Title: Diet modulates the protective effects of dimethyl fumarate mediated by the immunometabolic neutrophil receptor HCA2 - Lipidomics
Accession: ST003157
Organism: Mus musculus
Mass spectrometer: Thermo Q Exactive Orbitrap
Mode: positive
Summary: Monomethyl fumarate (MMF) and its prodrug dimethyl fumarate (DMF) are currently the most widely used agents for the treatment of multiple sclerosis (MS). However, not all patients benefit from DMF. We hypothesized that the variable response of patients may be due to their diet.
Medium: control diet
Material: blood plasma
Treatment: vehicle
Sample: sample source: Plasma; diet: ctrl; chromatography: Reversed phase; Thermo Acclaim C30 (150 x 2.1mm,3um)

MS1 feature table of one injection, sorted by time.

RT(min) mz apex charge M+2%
1.19 751.940 1.2e7 2 -
1.19 729.927 1.1e7 2 -
1.19 616.375 1.1e7 - -
1.19 796.469 9.7e6 - -
1.19 773.952 8.3e6 2 -
1.19 892.531 7.2e6 2 -
1.19 1150.668 6.6e6 - -
1.19 1106.643 5.3e6 - -
1.19 936.555 4.7e6 2 -
1.19 536.656 4.5e6 - -
1.19 1001.567 3.5e6 - -
1.22 543.983 1.1e7 3 -
1.22 836.958 9.7e6 2 -
1.22 858.971 8.4e6 - -
1.22 525.284 7.7e6 - -
1.22 514.633 6.9e6 3 -
1.22 578.993 6.9e6 - -
1.22 588.343 6.2e6 - -
1.22 1238.721 6.1e6 - -
1.22 617.360 6.0e6 - -
1.22 559.327 5.8e6 - -
1.22 850.983 5.7e6 - -
1.22 895.510 5.7e6 - -
1.22 805.985 5.3e6 - -
1.22 914.546 5.0e6 2 -
1.22 708.418 4.8e6 - -
1.22 824.478 3.2e6 - -
1.26 993.526 1.2e7 - -
1.26 828.972 1.1e7 2 -
1.26 957.989 9.9e6 - -
1.26 481.257 9.0e6 - -
1.26 652.867 8.6e6 2 -
1.26 569.310 7.6e6 - -
1.26 437.231 6.9e6 - -
1.26 872.997 6.2e6 2 -
1.26 574.003 5.4e6 - -
1.26 880.984 5.3e6 2 -
1.26 1595.879 4.9e6 1 -
1.26 585.283 4.8e6 - -
1.26 541.257 4.8e6 - -
1.26 776.431 4.5e6 - -
1.26 828.502 2.2e6 - -
1.29 1419.777 1.2e7 1 31
1.29 704.881 1.2e7 2 -
1.29 848.924 1.2e7 - -
1.29 671.319 1.2e7 - -
1.29 1215.622 1.1e7 - -
1.29 1611.853 1.1e7 1 -
1.29 1479.776 1.1e7 1 -
1.29 1567.829 1.1e7 1 -
1.29 1507.830 1.1e7 1 -
1.29 941.512 1.0e7 2 -
1.29 1463.805 9.7e6 1 -
1.29 619.306 9.1e6 - -
1.29 1551.854 8.2e6 1 -
1.29 641.821 8.2e6 - -
1.29 963.525 7.9e6 - -
1.29 757.355 7.2e6 - -
1.29 1639.905 6.9e6 - -
1.29 1067.568 6.5e6 - -
1.29 889.431 6.4e6 - -
1.29 754.419 6.1e6 - -
1.29 649.306 5.9e6 - -
1.29 630.855 5.7e6 2 -
1.29 1083.546 5.5e6 - -
1.29 713.329 5.2e6 - -
1.29 718.382 4.2e6 - -
1.29 1699.906 4.0e6 - -
1.29 732.406 3.6e6 - -
1.29 616.828 3.4e6 - -
1.29 594.003 3.0e6 - -
1.33 1171.597 1.2e7 1 -
1.33 1331.728 1.2e7 1 -
1.33 1111.596 1.1e7 - -
1.33 1155.623 1.1e7 1 -
1.33 727.395 1.1e7 - -
1.33 660.855 1.0e7 2 -
1.33 682.868 9.6e6 2 -
1.33 1127.572 9.0e6 - -
1.33 859.473 8.8e6 - -
1.33 845.406 7.1e6 - -
1.33 849.507 5.7e6 - -
1.33 829.434 5.6e6 - -
1.33 851.988 4.8e6 - -
1.33 740.391 4.5e6 - -
1.33 741.384 4.0e6 - -
1.37 638.841 5.1e6 - -
1.37 784.419 4.3e6 - -
1.37 1062.618 2.8e6 - -
1.37 562.840 2.2e6 - -
1.41 557.007 1.2e7 - -
1.41 337.059 8.6e6 - -
1.41 395.266 3.8e6 - -
1.41 353.024 3.1e6 - -
1.41 1326.776 2.8e6 - -
1.46 293.095 6.3e6 - -
1.51 471.185 1.2e6 - -
1.51 820.521 7.0e5 2 -
1.51 629.148 6.4e5 - -
1.56 504.168 7.3e6 1 36
1.56 427.263 6.6e6 1 -
1.56 443.237 2.4e6 1 -
1.56 467.269 1.1e6 - -
1.56 842.533 9.0e5 2 -
1.56 887.062 8.0e5 - -
1.56 387.271 7.1e5 - -
1.56 673.111 6.0e5 - -
1.56 250.176 5.9e5 - -
1.56 776.495 5.8e5 2 -
1.56 349.015 3.9e5 - -
1.56 425.248 3.6e5 - -
1.56 641.747 3.1e5 - -
1.56 651.129 2.9e5 - -
1.56 841.524 2.7e5 - -
1.56 656.422 2.7e5 - -
1.60 353.227 5.4e6 1 -
1.60 512.331 4.4e6 1 -
1.60 501.285 2.6e6 1 -
1.60 369.201 2.1e6 1 -
1.60 295.224 1.9e6 1 -
1.60 346.007 1.4e6 - -
1.60 302.147 1.4e6 - -
1.60 321.240 1.3e6 - -
1.60 389.155 1.2e6 - -
1.60 534.314 9.5e5 1 -
1.60 456.328 8.3e5 - -
1.60 439.274 7.9e5 1 -
1.60 335.146 7.3e5 - -
1.60 552.325 7.1e5 - -
1.60 279.091 7.0e5 - -
1.60 405.128 6.7e5 - -
1.60 798.508 6.5e5 1 -
1.60 865.550 6.4e5 2 -
1.60 277.214 6.0e5 - -
1.60 536.331 5.6e5 - -
1.60 908.571 5.4e5 1 -
1.60 754.477 4.8e5 2 -
1.60 931.589 4.2e5 - -
1.60 641.076 3.9e5 - -
1.60 351.211 3.1e5 - -
1.60 1019.117 3.0e5 - -
1.60 441.221 3.0e5 - -
1.60 885.549 2.5e5 - -
1.60 558.313 2.2e5 - -
1.60 339.248 2.2e5 - -
1.63 289.105 1.2e6 - -
1.63 264.194 4.0e5 - -
1.63 347.015 3.5e5 - -
1.63 611.726 2.9e5 3 -
1.63 471.264 2.6e5 - -
1.63 698.025 2.3e5 - -
1.63 299.054 2.3e5 - -
1.68 316.163 1.4e6 1 -
1.68 368.277 5.4e5 - -
1.68 538.346 4.6e5 1 -
1.68 514.350 3.3e5 - -
1.68 697.445 3.2e5 - -
1.68 333.165 2.6e5 - -
1.68 650.754 2.2e5 - -
1.68 566.320 2.1e5 - -
1.68 458.344 1.9e5 - -
1.72 753.470 8.3e5 - -
1.72 415.208 5.3e5 - -
1.72 877.555 3.3e5 - -
1.72 437.190 3.3e5 - -
1.72 435.211 3.2e5 - -
1.72 542.318 3.1e5 - -
1.72 453.164 3.1e5 - -
1.72 769.443 3.0e5 - -
1.72 395.237 2.2e5 - -
1.72 419.237 2.1e5 - -
1.72 583.250 2.0e5 - -
1.74 409.253 1.4e6 1 -
1.74 425.226 8.7e5 1 -
1.74 343.293 7.9e5 1 -
1.74 344.277 4.3e5 - -
1.74 584.330 3.3e5 1 -
1.74 337.102 3.1e5 - -
1.74 720.009 2.6e5 - -
1.74 974.146 2.4e5 - -
1.74 303.120 2.2e5 - -
1.77 513.274 5.3e5 - -
1.77 411.268 5.3e5 1 -
1.77 560.330 4.7e5 1 -
1.77 704.041 3.9e5 - -
1.77 365.274 3.7e5 - -
1.77 856.042 2.5e5 - -
1.77 445.230 2.0e5 - -
1.80 304.297 4.6e5 1 -
1.83 540.361 6.2e5 1 -
1.83 355.260 5.0e5 1 -
1.83 394.291 3.9e5 1 -
1.83 373.270 2.5e5 - -
1.83 547.155 2.4e5 - -
1.83 922.588 2.2e5 - -
1.86 337.232 5.9e5 1 -
1.89 370.292 1.2e6 1 -
1.89 768.496 1.9e5 - -
1.91 878.563 3.8e5 2 -
1.91 307.185 2.9e5 - -
1.91 490.288 2.8e5 1 -
1.94 834.536 3.2e5 2 -
1.94 857.050 2.9e5 2 -
1.94 655.271 2.1e5 1 -
1.94 415.201 2.0e5 - -
1.97 335.216 2.7e6 1 -
1.97 351.190 1.4e6 1 6
1.97 679.434 7.1e5 - -
1.97 277.214 4.7e5 1 -
1.97 381.258 3.8e5 - -
1.97 812.523 3.3e5 2 -
1.97 413.284 2.5e5 - -
1.99 439.274 2.1e6 1 -
1.99 396.307 5.1e5 1 -
2.07 492.305 1.2e6 1 -
2.07 680.438 3.6e5 - -
2.09 536.332 3.3e5 - -
2.09 446.323 2.2e5 - -
2.12 305.245 5.5e5 - -
2.12 514.289 3.4e5 - -
2.12 918.562 1.9e5 - -
2.15 588.303 5.1e5 1 -
2.15 389.970 4.4e5 - -
2.15 568.327 2.5e5 - -
2.15 778.240 2.1e5 - -
2.19 455.270 6.4e6 1 -
2.19 564.303 4.5e6 1 -
2.19 372.308 2.1e6 1 -
2.19 394.329 1.9e6 1 -
2.19 505.230 1.2e6 1 -
2.19 580.277 1.2e6 1 -
2.19 524.310 7.1e5 1 -
2.19 422.324 3.8e5 - -
2.19 339.248 2.5e5 - -
2.19 909.304 2.4e5 - -
2.19 875.210 2.3e5 - -
2.19 650.420 2.0e5 - -
2.19 454.171 2.0e5 - -
2.23 318.238 5.6e5 - -
2.23 371.324 4.0e5 - -
2.23 793.495 3.9e5 - -
2.23 980.605 3.6e5 - -
2.23 875.881 3.4e5 - -
2.23 870.289 3.2e5 - -
2.23 320.254 3.0e5 - -
2.23 837.524 2.8e5 - -
2.23 934.249 2.6e5 - -
2.23 876.536 2.3e5 - -
2.23 813.529 2.2e5 - -
2.26 540.303 5.0e6 1 -
2.26 481.230 1.7e6 1 -
2.26 500.310 1.1e6 - -
2.26 556.277 1.1e6 1 -
2.26 946.831 5.4e5 - -
2.26 755.974 4.5e5 - -
2.26 840.218 3.9e5 - -
2.26 361.271 3.2e5 - -
2.26 826.263 2.9e5 - -
2.26 885.302 2.7e5 - -
2.26 929.577 2.3e5 - -
2.30 490.288 2.9e6 1 -
2.30 739.493 1.8e6 1 -
2.30 450.295 8.3e5 - -
2.30 431.214 8.0e5 - -
2.30 506.262 7.3e5 - -
2.30 856.549 4.3e5 - -
2.30 804.984 3.4e5 - -
2.30 722.453 2.9e5 - -
2.30 833.524 2.8e5 - -
2.34 398.324 1.7e6 - -
2.34 471.265 1.3e6 - -
2.34 689.184 1.2e6 - -
2.34 705.158 1.2e6 - -
2.34 925.574 9.1e5 - -
2.34 881.046 8.3e5 - -
2.34 810.506 6.0e5 - -
2.34 848.532 5.8e5 - -
2.34 948.590 4.6e5 - -
2.34 723.459 4.6e5 - -
2.34 643.282 4.3e5 - -
2.34 689.937 4.2e5 - -
2.34 992.613 3.9e5 - -
2.34 760.226 3.5e5 - -
2.37 516.304 6.6e6 - -
2.37 606.292 6.4e6 1 11
2.37 935.321 1.4e6 - -
2.37 892.806 1.0e6 - -
2.37 766.731 6.9e5 - -
2.41 1157.650 8.9e6 1 27
2.41 550.327 8.6e6 1 -
2.41 1083.633 6.4e6 - -
2.41 684.230 6.4e6 1 18
2.41 531.246 6.3e6 1 -
2.41 1035.636 3.8e6 1 -
2.41 1060.639 3.1e6 - -
2.41 884.219 1.5e6 - -
2.46 1133.649 9.7e6 1 -
2.46 855.538 2.5e6 - -
2.46 869.539 2.4e6 - -
2.46 476.311 2.2e6 - -
2.46 881.296 1.7e6 - -
2.50 512.332 1.1e7 1 -
2.50 526.290 5.4e6 - -
2.50 507.246 4.0e6 - -
2.50 582.293 3.3e6 - -
2.50 854.866 2.2e6 - -
2.56 883.883 2.9e6 - -
2.61 915.071 2.0e6 - -
2.61 870.794 1.7e6 - -
2.61 925.825 1.5e6 - -
2.66 1604.978 6.6e6 1 76
2.66 502.290 6.4e6 - -
2.66 1558.994 4.4e6 1 -
2.66 1025.651 3.5e6 - -
2.66 881.800 3.2e6 - -
2.66 898.559 3.1e6 - -
2.70 520.296 9.7e6 - -
2.70 1001.652 7.9e6 1 -
2.70 1062.149 6.0e6 - -
2.70 854.532 2.0e6 - -
2.70 884.216 1.9e6 - -
2.70 913.234 1.7e6 3 -
2.70 840.191 1.4e6 - -
2.70 859.282 1.4e6 - -
2.72 478.290 7.7e6 1 -
2.72 558.292 6.0e6 1 -
2.72 1077.622 4.2e6 1 -
2.72 698.244 3.4e6 - -
2.72 298.345 3.4e6 - -
2.72 1023.636 2.5e6 - -
2.72 572.357 2.5e6 - -
2.72 825.516 2.2e6 - -
2.72 893.557 1.9e6 - -
2.78 483.245 1.1e7 1 -
2.78 859.535 1.7e6 - -
2.78 1027.662 1.3e6 - -
2.83 712.259 4.4e6 - -
2.83 756.226 3.8e6 - -
2.83 778.238 3.5e6 2 -
2.83 822.264 2.6e6 - -
2.83 892.806 1.7e6 - -
2.87 534.292 4.2e6 - -
2.87 778.490 3.8e6 - -
2.87 789.245 3.4e6 2 -
2.87 811.258 3.2e6 - -
2.87 800.252 3.0e6 - -
2.87 800.503 2.3e6 - -
2.87 788.994 1.8e6 2 -
2.87 811.006 1.4e6 - -
2.87 948.922 1.4e6 - -
2.92 400.339 6.4e6 - -
2.92 745.220 5.0e6 2 -
2.92 1091.693 3.9e6 - -
2.92 755.975 3.2e6 2 -
2.92 528.341 2.8e6 - -
2.92 659.427 2.5e6 - -
2.92 890.892 1.9e6 - -
2.92 673.767 1.9e6 3 -
2.92 688.778 1.8e6 - -
2.92 592.333 1.7e6 - -
2.92 833.522 1.5e6 - -
2.92 833.271 1.5e6 - -
2.92 846.532 1.3e6 - -
2.97 913.905 1.2e7 3 -
2.97 884.554 1.1e7 3 -
2.97 928.581 9.1e6 3 -
2.97 840.528 8.7e6 3 -
2.97 943.256 8.0e6 3 -
2.97 957.931 6.5e6 3 -
2.97 891.571 4.6e6 2 -
2.97 734.464 4.6e6 - -
2.97 766.983 4.4e6 2 -
2.97 869.558 4.4e6 2 -
2.97 767.233 4.3e6 2 -
2.97 913.584 4.0e6 - -
2.97 915.918 3.5e6 - -
2.97 972.605 3.1e6 3 -
2.97 987.281 3.0e6 - -
2.97 701.194 3.0e6 2 -
2.97 935.597 3.0e6 2 -
2.97 974.283 2.9e6 - -
2.97 679.181 2.5e6 - -
2.97 923.239 2.3e6 - -
2.97 756.728 2.3e6 - -
2.97 644.417 2.2e6 3 -
2.97 1340.330 2.2e6 - -
2.97 679.432 2.2e6 - -
2.97 916.252 2.0e6 - -
2.97 629.742 1.9e6 - -
2.97 905.233 1.8e6 3 -
2.97 1017.300 1.6e6 - -
2.97 861.207 1.5e6 - -
2.97 1001.633 1.5e6 3 -
2.97 615.066 1.5e6 - -
3.02 855.203 1.0e7 3 -
3.02 869.879 1.0e7 3 -
3.02 899.230 9.9e6 3 -
3.02 734.213 6.9e6 1 -
3.02 723.207 5.1e6 - -
3.02 712.201 5.1e6 - -
